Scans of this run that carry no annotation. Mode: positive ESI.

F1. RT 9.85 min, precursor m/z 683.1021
115.073 13
172.103 14
175.128 12
233.169 18
361.204 20
375.224 12
377.206 13
389.236 14
405.232 14
417.245 12
419.242 12
439.260 12
447.279 14
453.267 15
463.275 16
477.288 16
482.294 12
505.312 12
634.406 22
634.741 25
635.073 17
637.390 12
663.418 13
668.909 14
679.440 15
680.425 13
680.740 14
683.101 999

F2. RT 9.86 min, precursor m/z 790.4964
99.077 27
117.087 42
133.081 26
455.247 30
460.282 24
491.306 23
505.309 31
518.838 27
526.297 26
549.328 24
607.395 24
629.364 35
679.440 34
697.437 44
697.787 33
712.447 28
713.132 26
727.463 25
741.796 36
742.137 30
743.470 24
744.567 24
746.132 28
746.467 41
746.794 27
787.815 29
788.988 26
790.499 999

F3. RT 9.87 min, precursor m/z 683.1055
99.077 11
108.083 9
115.072 10
117.090 12
137.102 8
157.117 9
175.128 13
319.163 8
331.196 8
389.245 9
417.251 13
424.257 12
433.261 10
435.240 9
446.277 7
448.283 7
461.274 10
477.282 8
519.312 8
606.380 7
680.434 9
681.418 15
683.105 999

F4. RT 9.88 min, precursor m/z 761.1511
157.121 12
305.146 11
418.240 18
425.248 19
453.277 12
454.269 17
461.272 17
477.289 10
491.307 12
505.305 12
519.315 14
521.309 14
534.329 11
548.337 10
555.348 10
667.403 13
706.771 11
707.112 10
707.775 17
712.120 34
712.454 26
712.787 30
713.128 14
713.456 14
714.094 14
725.443 10
753.478 11
761.153 999

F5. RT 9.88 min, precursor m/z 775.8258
115.073 14
133.079 17
144.071 15
157.117 14
233.164 14
350.178 15
363.186 18
367.719 13
377.198 16
395.235 15
405.231 13
417.246 13
417.771 14
463.272 16
476.283 15
490.291 14
549.321 16
682.767 16
683.106 25
697.433 19
721.454 14
726.817 25
727.140 21
727.475 25
731.793 13
732.463 14
755.453 15
775.827 999

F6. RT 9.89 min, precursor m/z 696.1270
115.073 275
117.087 378
175.127 383
177.109 266
233.170 373
313.193 306
338.191 274
363.189 290
389.238 480
400.245 261
409.252 385
421.227 249
447.278 523
454.270 276
483.286 304
487.310 302
505.319 659
506.322 288
537.314 257
563.362 454
621.405 543
653.397 420
679.433 417
692.097 274
692.437 572
692.769 999
693.102 823
693.435 466

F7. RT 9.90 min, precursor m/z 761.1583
117.089 13
144.077 12
157.118 18
173.095 11
177.108 23
389.237 17
403.236 14
417.252 13
418.243 13
439.268 11
468.287 19
477.303 15
505.314 12
519.303 14
519.826 12
527.320 12
563.355 14
682.770 18
707.121 21
712.120 15
712.448 17
712.796 16
715.955 15
741.822 13
756.550 12
757.748 17
758.008 14
761.158 999

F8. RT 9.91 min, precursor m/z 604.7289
87.043 14
108.084 24
117.088 18
137.101 14
157.118 15
175.127 16
313.181 14
343.206 15
380.235 22
389.248 29
431.270 22
433.266 20
447.284 34
459.285 13
460.794 15
467.795 16
505.328 21
549.354 30
563.363 19
564.372 15
601.868 16
602.645 14
604.729 999

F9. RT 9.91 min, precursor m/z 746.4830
87.043 14
99.079 17
115.072 18
117.088 20
352.206 14
361.210 12
374.219 11
377.205 15
403.745 22
410.252 14
419.253 14
449.268 14
461.274 15
468.288 15
497.305 12
512.321 15
519.319 14
563.350 12
637.400 13
682.772 11
692.444 17
697.454 22
697.784 29
698.120 28
698.451 21
699.762 13
743.795 11
746.484 999

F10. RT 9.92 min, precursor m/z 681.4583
108.084 498
117.088 529
133.084 492
157.117 355
313.191 359
342.209 346
377.208 490
389.243 781
395.241 334
403.241 490
409.257 368
432.260 556
432.760 376
447.284 804
461.281 723
490.302 350
491.307 334
496.324 395
505.328 800
519.324 419
563.364 623
606.388 324
621.405 890
677.766 745
678.097 999
678.433 714
678.767 470
679.434 558

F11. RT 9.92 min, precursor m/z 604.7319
117.090 12
139.076 15
157.120 11
331.207 9
371.243 13
375.229 18
380.241 10
389.242 31
433.270 18
438.277 17
447.286 33
489.319 14
505.326 12
518.330 14
546.355 12
549.352 11
563.369 19
604.733 999

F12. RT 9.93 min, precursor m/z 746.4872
115.075 16
117.090 11
305.151 11
352.211 11
389.241 11
395.239 15
417.254 21
424.268 11
435.245 10
482.304 12
483.300 11
489.315 12
490.297 11
491.309 11
505.316 15
526.331 12
555.350 11
584.372 10
593.378 10
651.414 11
692.109 10
697.449 15
697.790 16
698.127 18
704.959 12
743.487 14
746.488 999

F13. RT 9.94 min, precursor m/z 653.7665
115.074 16
117.089 20
157.121 12
158.126 11
175.129 19
186.123 12
313.189 12
351.217 14
373.237 12
389.244 29
409.257 13
417.258 11
419.253 17
424.266 11
438.279 11
446.273 13
447.284 19
460.298 11
505.327 12
540.341 10
562.363 12
621.411 12
635.407 12
637.401 10
651.686 11
651.932 13
653.764 999

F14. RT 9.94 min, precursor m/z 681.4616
117.088 237
157.103 254
313.193 240
377.210 285
380.239 218
389.247 533
391.230 217
403.239 202
409.263 370
432.262 218
438.788 195
447.286 388
461.284 276
490.303 247
491.301 224
505.326 436
519.329 213
563.371 294
609.378 222
621.406 304
646.407 215
667.411 268
677.422 265
677.769 999
678.103 849
678.439 489
678.774 246
679.445 415

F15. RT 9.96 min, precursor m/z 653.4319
108.084 13
115.073 11
117.089 13
233.176 9
361.214 10
380.247 9
389.245 18
391.224 9
417.259 11
446.277 10
447.288 21
449.268 10
463.279 14
475.299 11
477.292 9
504.321 12
505.327 14
563.370 10
579.369 17
621.411 12
637.401 10
653.431 999

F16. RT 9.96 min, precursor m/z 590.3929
99.081 14
115.076 23
117.091 11
157.118 10
158.957 11
175.130 23
331.208 11
371.231 13
371.742 12
389.247 39
409.258 16
438.276 23
438.786 13
447.287 48
496.327 11
496.823 17
505.333 27
506.408 11
561.348 12
563.370 43
587.627 16
587.879 18
588.745 11
590.392 999

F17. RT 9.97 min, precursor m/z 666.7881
117.090 638
233.170 487
331.203 393
333.185 403
352.209 389
380.236 497
381.231 346
389.244 403
391.225 472
409.263 357
410.252 351
410.751 364
439.272 502
446.276 354
447.290 917
449.267 361
467.301 390
468.294 391
497.313 334
505.327 558
555.361 428
563.367 498
565.355 393
621.410 538
663.107 401
663.430 999
663.768 532
664.105 331

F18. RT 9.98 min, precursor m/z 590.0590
79.065 10
99.082 9
108.084 10
175.131 8
313.194 22
322.198 15
331.206 16
389.245 23
409.266 8
438.282 11
447.287 23
448.300 16
467.298 16
503.313 9
505.327 23
506.331 10
563.367 20
588.553 10
590.059 999

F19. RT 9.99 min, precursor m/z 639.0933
87.043 15
108.085 36
115.074 27
117.090 40
157.118 15
175.129 12
313.197 20
347.198 17
380.235 15
389.246 21
395.247 14
405.241 13
419.254 19
424.265 16
429.279 17
438.285 13
447.285 27
453.293 20
482.303 12
505.329 26
511.323 16
563.368 15
594.391 14
621.417 25
635.663 22
637.402 13
639.091 999

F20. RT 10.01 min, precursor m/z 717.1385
117.090 12
133.084 7
175.131 7
197.111 7
381.229 9
388.741 8
395.246 11
405.240 7
409.261 8
410.255 8
433.271 8
439.271 8
446.278 7
460.293 8
479.277 7
491.309 8
505.330 9
541.837 8
548.343 7
555.355 11
653.414 8
668.103 7
668.442 7
668.773 13
679.446 12
682.681 8
717.138 999

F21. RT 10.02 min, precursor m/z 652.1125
99.079 471
117.089 543
133.084 309
186.123 335
197.111 325
313.194 517
331.206 354
347.199 338
359.215 500
388.236 432
389.247 541
405.239 445
417.258 596
431.275 299
446.278 346
447.286 999
467.304 352
475.299 376
496.328 298
505.329 842
533.340 340
563.364 416
621.409 713
637.406 588
649.421 354
649.918 373

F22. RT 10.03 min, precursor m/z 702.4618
115.073 8
117.089 12
133.083 14
175.131 9
186.122 10
347.206 9
361.210 7
374.230 9
388.237 10
409.257 10
446.282 8
447.288 8
467.300 12
468.288 11
475.296 14
504.321 8
519.323 8
621.405 17
653.425 11
653.764 11
654.096 19
654.434 10
660.664 8
667.417 9
671.917 8
679.451 11
699.452 10
702.462 999

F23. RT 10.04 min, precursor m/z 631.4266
117.090 720
157.101 583
175.132 505
205.143 432
255.154 578
313.196 471
361.213 468
366.223 521
375.225 445
380.237 927
389.245 695
395.244 464
395.746 492
402.253 442
409.263 535
419.256 437
424.268 999
431.269 394
438.283 495
447.286 744
453.282 985
460.290 401
477.294 743
482.304 509
482.803 664
503.314 456
505.331 456
511.325 543

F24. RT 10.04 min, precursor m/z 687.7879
87.040 16
108.086 15
115.072 14
117.090 35
333.174 13
361.219 23
380.233 17
388.231 17
402.252 14
405.243 14
419.258 14
424.266 17
435.247 14
447.282 14
463.287 17
535.333 14
540.346 17
547.355 16
593.374 14
638.755 22
639.094 45
639.430 30
669.109 14
671.438 14
671.672 14
684.762 16
685.082 19
687.787 999

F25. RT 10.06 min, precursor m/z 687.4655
115.075 13
117.093 34
157.121 14
177.113 13
337.218 14
371.248 14
389.256 13
405.247 17
410.262 18
417.264 22
419.261 13
424.269 17
447.293 18
449.275 15
475.303 12
497.316 15
505.336 14
507.322 12
553.357 13
593.386 19
621.420 17
637.415 14
639.101 30
639.436 42
639.781 12
651.435 12
685.460 12
687.465 999

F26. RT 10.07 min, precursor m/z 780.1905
133.088 19
172.111 22
197.116 18
373.238 23
403.242 23
418.257 20
468.808 23
476.296 23
482.303 27
489.317 23
534.342 19
599.400 18
607.400 18
687.795 23
702.476 39
703.149 26
716.818 19
717.487 20
726.137 20
731.493 43
731.827 83
732.169 38
732.492 19
732.855 21
753.485 22
776.850 29
778.041 18
780.191 999

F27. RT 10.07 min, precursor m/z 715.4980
99.081 338
117.091 387
173.099 390
186.124 301
313.202 347
363.206 325
389.257 432
396.245 306
409.263 340
425.262 352
425.766 310
438.288 372
447.296 483
454.286 457
483.302 494
505.339 360
512.330 434
563.383 519
621.421 321
671.440 329
679.464 713
711.460 394
711.810 749
712.143 999
712.474 851
712.810 405
713.155 585

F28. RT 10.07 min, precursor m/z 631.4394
117.091 999
175.138 480
179.120 421
233.174 380
361.222 497
366.232 462
375.239 454
380.246 643
389.255 462
395.251 846
400.758 436
402.759 414
409.265 456
419.261 489
424.275 386
438.287 506
447.295 790
453.295 399
453.800 606
458.308 497
477.310 809
482.824 643
487.332 476
489.825 397
511.840 489
525.353 399
540.860 541
621.426 375

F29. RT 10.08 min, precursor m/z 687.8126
175.137 7
177.116 8
313.204 7
333.192 8
373.238 7
388.253 7
389.261 9
395.256 12
409.273 7
409.772 7
410.267 12
424.282 10
424.784 7
431.284 10
438.293 10
439.294 10
446.794 7
447.301 11
453.296 7
497.324 8
555.372 11
563.391 7
565.375 11
607.418 7
679.475 7
681.459 8
682.466 7
687.812 999

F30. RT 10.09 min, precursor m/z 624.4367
99.085 12
117.093 21
287.952 13
331.225 11
351.964 12
373.242 17
389.258 25
393.977 18
413.986 11
415.983 23
433.285 17
447.303 25
455.995 16
476.003 33
478.003 36
491.329 12
496.343 11
505.346 11
540.019 64
541.025 11
549.374 12
558.028 30
563.391 12
621.435 13
622.044 531
624.437 999

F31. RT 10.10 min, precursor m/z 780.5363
151.086 18
177.120 17
375.217 17
382.246 16
393.217 22
409.773 16
433.274 23
447.302 21
463.302 17
496.342 25
498.326 18
555.846 18
607.404 17
650.935 17
687.807 29
688.134 27
694.960 16
702.830 18
702.851 24
726.162 19
731.501 22
731.840 16
732.172 19
736.175 16
736.508 16
736.851 31
776.851 23
780.538 999

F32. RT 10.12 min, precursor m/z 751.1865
99.082 11
117.092 16
133.089 10
151.088 14
175.138 15
177.116 14
331.192 11
359.730 11
367.231 10
409.278 13
417.276 13
419.271 13
424.282 11
424.778 10
446.293 17
482.330 10
504.332 12
519.346 12
563.388 10
606.434 12
702.149 26
702.487 29
702.821 33
703.160 24
703.486 13
749.524 11
751.186 999

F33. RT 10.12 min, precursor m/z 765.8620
99.083 11
144.078 17
151.091 12
157.124 14
175.136 15
177.119 14
255.159 11
361.221 12
402.268 12
418.262 12
431.790 14
447.294 16
453.313 12
477.316 13
504.832 14
505.334 14
547.357 12
665.440 11
673.134 17
679.480 14
687.805 19
688.138 11
716.831 16
717.157 25
717.514 18
750.849 14
751.189 13
765.864 999

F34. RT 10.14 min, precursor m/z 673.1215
108.086 8
117.091 13
186.121 6
371.238 7
373.237 7
380.242 10
380.749 6
389.251 8
405.244 10
417.263 8
419.263 7
431.274 8
446.283 10
447.294 8
467.309 6
475.303 11
491.320 7
496.331 9
505.334 12
563.372 12
579.371 6
621.418 8
671.437 15
673.122 999

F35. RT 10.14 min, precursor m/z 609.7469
108.087 10
115.078 9
117.091 8
157.124 8
175.134 15
186.130 8
273.166 12
313.197 15
331.209 10
389.250 27
409.266 22
429.284 9
438.288 11
447.295 34
448.296 8
467.312 11
467.810 7
505.335 19
525.848 8
563.378 15
564.376 8
609.747 999

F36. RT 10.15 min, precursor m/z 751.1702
99.079 11
115.076 15
117.092 11
133.087 13
175.134 9
233.176 10
377.217 10
380.238 11
395.241 11
446.282 10
475.310 10
483.299 13
490.309 9
490.822 13
504.328 15
511.826 12
534.339 11
555.359 9
607.398 11
621.410 13
697.126 11
702.136 12
702.470 16
702.804 18
703.141 9
703.474 15
703.799 9
751.170 999

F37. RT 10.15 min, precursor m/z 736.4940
108.085 12
175.130 16
197.115 9
366.227 11
388.245 12
417.262 14
419.261 19
424.271 11
463.284 12
468.300 18
475.306 12
477.305 10
489.314 11
490.309 13
511.832 10
526.338 13
540.354 9
565.354 14
637.424 14
672.786 15
673.113 12
682.447 10
687.463 32
687.796 48
688.132 21
688.467 24
688.802 15
736.495 999

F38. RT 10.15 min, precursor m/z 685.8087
117.091 270
157.123 260
177.113 277
186.125 317
352.210 225
380.244 230
380.742 217
381.235 203
389.250 389
391.232 226
409.268 244
410.255 424
438.790 222
439.279 251
447.291 303
449.272 245
468.296 298
497.323 210
505.333 382
507.316 299
563.378 360
621.418 387
679.460 386
682.119 431
682.450 999
682.785 885
683.116 681
683.455 323

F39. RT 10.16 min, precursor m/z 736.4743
108.080 12
117.088 11
175.128 10
359.211 11
363.188 12
389.242 11
391.219 13
396.235 10
403.237 13
410.248 14
424.258 12
433.264 9
439.262 15
453.276 10
454.273 12
468.792 15
475.800 10
477.287 12
491.310 12
511.328 11
511.816 9
651.407 11
682.757 9
687.441 22
687.781 21
688.113 24
688.790 10
736.475 999

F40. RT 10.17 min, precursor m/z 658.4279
115.071 15
117.087 20
147.101 11
175.129 12
186.119 14
233.167 20
366.221 11
371.230 16
389.242 20
395.243 14
405.235 13
419.247 12
424.257 11
438.277 16
447.283 30
453.782 12
482.296 15
496.309 19
505.326 12
535.329 13
563.362 13
609.730 13
621.404 13
651.405 17
656.655 14
658.427 999

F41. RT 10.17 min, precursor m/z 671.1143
117.089 430
133.083 426
172.104 386
313.193 458
371.231 380
388.231 407
389.238 613
405.234 482
409.252 390
417.251 634
417.760 423
438.279 457
446.273 634
447.279 704
463.272 427
475.291 763
505.319 999
533.332 461
563.359 766
621.400 549
667.752 475
668.429 515

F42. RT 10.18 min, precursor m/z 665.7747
108.082 522
117.087 659
133.083 531
191.124 390
233.167 410
289.152 418
347.194 519
359.211 473
373.229 403
380.232 380
388.230 590
389.241 837
405.234 544
409.254 840
417.249 889
417.752 470
419.248 524
424.258 434
438.278 649
445.263 383
446.273 999
447.282 735
467.795 454
475.292 383
475.800 411
504.315 796
504.817 431
611.885 391

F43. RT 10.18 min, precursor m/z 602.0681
117.088 750
157.099 274
157.116 245
175.129 422
186.119 319
215.134 232
313.190 495
322.194 271
331.201 307
342.207 335
351.216 336
371.228 232
380.236 635
389.239 954
409.254 999
409.756 257
429.267 278
438.274 687
438.775 337
447.281 973
466.292 236
467.297 644
467.802 308
496.314 412
496.818 372
505.322 799
506.323 235
563.362 331

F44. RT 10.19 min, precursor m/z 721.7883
115.070 17
117.087 12
191.124 10
366.215 15
371.224 9
405.224 9
417.242 20
433.259 11
453.272 10
453.773 12
475.285 15
489.806 11
497.302 9
504.297 10
533.321 14
563.354 15
651.407 10
665.404 11
672.758 25
673.093 47
673.424 27
673.748 15
677.417 10
686.161 15
702.431 14
718.934 9
719.698 10
721.788 999

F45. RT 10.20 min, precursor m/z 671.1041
351.210 442
359.204 408
388.224 382
389.232 810
405.228 539
409.246 411
446.265 470
447.274 674
475.280 510
475.781 370
504.308 410
505.308 412
533.322 393
563.355 520
621.388 416
667.419 354
667.744 526
668.082 999
668.414 366

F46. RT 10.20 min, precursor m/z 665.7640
175.121 492
233.167 465
313.183 474
330.189 478
359.204 635
359.710 505
371.223 505
380.222 581
388.226 693
389.233 807
405.228 871
409.250 933
417.248 927
438.268 999
438.771 672
446.262 776
447.275 860
463.268 813
467.291 465
475.287 643
475.783 639
496.310 492
496.812 532
533.322 478
610.052 527
643.407 587
644.076 470
664.155 697

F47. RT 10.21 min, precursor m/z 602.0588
117.086 474
157.118 265
175.125 279
186.116 304
255.144 247
351.208 264
371.223 261
380.230 438
380.731 318
389.234 999
400.243 238
409.249 668
409.747 206
429.262 239
438.271 506
438.770 238
445.257 216
447.275 892
467.289 448
467.789 327
495.313 193
496.310 298
503.306 182
505.314 306
524.320 205
525.327 194
554.345 367
563.351 232

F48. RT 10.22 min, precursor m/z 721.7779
117.085 12
233.162 12
381.216 8
388.219 9
389.226 7
402.235 8
409.240 12
432.245 8
432.750 7
447.265 12
453.268 8
460.267 9
461.273 14
490.792 8
497.290 8
505.308 11
506.308 9
533.324 10
563.350 8
607.375 9
672.749 12
673.087 13
673.415 13
673.749 16
686.152 8
695.408 9
709.423 7
721.779 999

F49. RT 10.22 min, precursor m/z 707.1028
117.085 15
147.096 12
175.123 12
233.160 13
342.205 13
347.182 12
361.197 17
389.224 16
419.236 27
424.749 13
433.258 18
447.260 14
467.284 12
496.290 12
540.823 14
569.343 14
658.072 34
658.411 59
658.736 60
659.076 21
659.435 18
674.900 12
675.406 12
675.648 13
704.143 12
704.736 12
707.103 999

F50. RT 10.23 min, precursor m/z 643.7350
97.060 20
108.079 15
115.071 28
117.083 28
157.112 18
175.122 24
233.162 25
313.178 19
331.189 22
371.218 16
373.218 24
375.213 21
387.213 15
389.229 47
402.231 20
409.242 20
431.251 18
433.250 15
438.259 30
447.274 24
468.296 15
505.311 16
563.344 16
607.367 15
621.382 16
627.888 15
632.379 16
643.732 999

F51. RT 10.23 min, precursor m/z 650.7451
115.070 446
117.084 586
313.182 307
322.182 381
342.204 339
351.203 486
361.199 689
366.211 695
389.226 999
395.227 797
395.730 410
419.240 369
424.251 823
424.746 358
438.262 614
447.270 627
453.265 756
453.766 390
467.279 462
467.781 315
475.259 307
477.275 381
482.285 875
482.786 390
489.292 376
505.303 468
511.304 300
563.352 333

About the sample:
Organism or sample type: Mus musculus
Mass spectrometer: maXis
Run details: treatment: 6SL in drinking water; treatment stage: Pre-treatment; time: d1 before treatment; material: feces; method: C18 reverse phase, positive ESI LC-MS/MS
Repository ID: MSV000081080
